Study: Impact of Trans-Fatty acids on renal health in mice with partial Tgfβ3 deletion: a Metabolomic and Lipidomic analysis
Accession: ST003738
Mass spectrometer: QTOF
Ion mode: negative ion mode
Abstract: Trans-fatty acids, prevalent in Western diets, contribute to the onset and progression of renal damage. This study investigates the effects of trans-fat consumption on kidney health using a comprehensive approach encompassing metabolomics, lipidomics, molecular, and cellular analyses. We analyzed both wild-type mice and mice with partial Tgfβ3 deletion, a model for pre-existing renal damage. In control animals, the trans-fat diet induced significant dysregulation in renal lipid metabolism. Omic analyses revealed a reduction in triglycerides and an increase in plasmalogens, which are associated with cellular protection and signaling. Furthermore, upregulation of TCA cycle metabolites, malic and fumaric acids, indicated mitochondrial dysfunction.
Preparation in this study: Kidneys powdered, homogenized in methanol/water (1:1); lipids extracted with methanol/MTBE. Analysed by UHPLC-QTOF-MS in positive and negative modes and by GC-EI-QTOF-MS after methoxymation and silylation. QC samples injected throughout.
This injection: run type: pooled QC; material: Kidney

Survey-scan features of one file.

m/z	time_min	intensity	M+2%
308.859	33.64	1.2e3	-
204.894	33.64	1.2e3	-
371.958	33.64	1.1e3	-
179.930	33.64	1.0e3	-
838.940	33.66	3.5e3	-
202.929	33.66	2.5e3	-
336.878	33.66	1.9e3	-
466.831	33.66	1.1e3	-
118.979	33.68	1.1e3	-
164.980	33.68	1.0e3	-
444.010	33.68	9.9e2	-
353.859	33.69	1.7e3	-
177.975	33.69	1.3e3	-
119.932	33.69	1.2e3	-
324.894	33.69	1.1e3	-
239.908	33.69	1.1e3	-
532.023	33.69	1.1e3	-
143.938	33.69	1.0e3	-
100.953	33.71	2.5e3	-
224.908	33.71	1.5e3	-
191.931	33.71	1.3e3	-
134.914	33.71	1.1e3	-
186.879	33.71	1.0e3	-
114.949	33.73	3.0e3	-
105.014	33.73	2.7e3	-
147.941	33.73	1.6e3	-
117.935	33.73	1.6e3	-
274.860	33.73	1.4e3	-
451.806	33.73	1.2e3	-
297.905	33.73	1.2e3	-
460.006	33.73	1.1e3	-
420.791	33.73	1.0e3	-
455.801	33.74	1.7e3	-
268.897	33.74	1.4e3	-
253.999	33.74	1.2e3	-
142.895	33.74	1.2e3	-
388.969	33.76	2.5e3	-
207.976	33.76	1.5e3	-
498.790	33.76	1.4e3	-
123.005	33.78	3.3e3	-
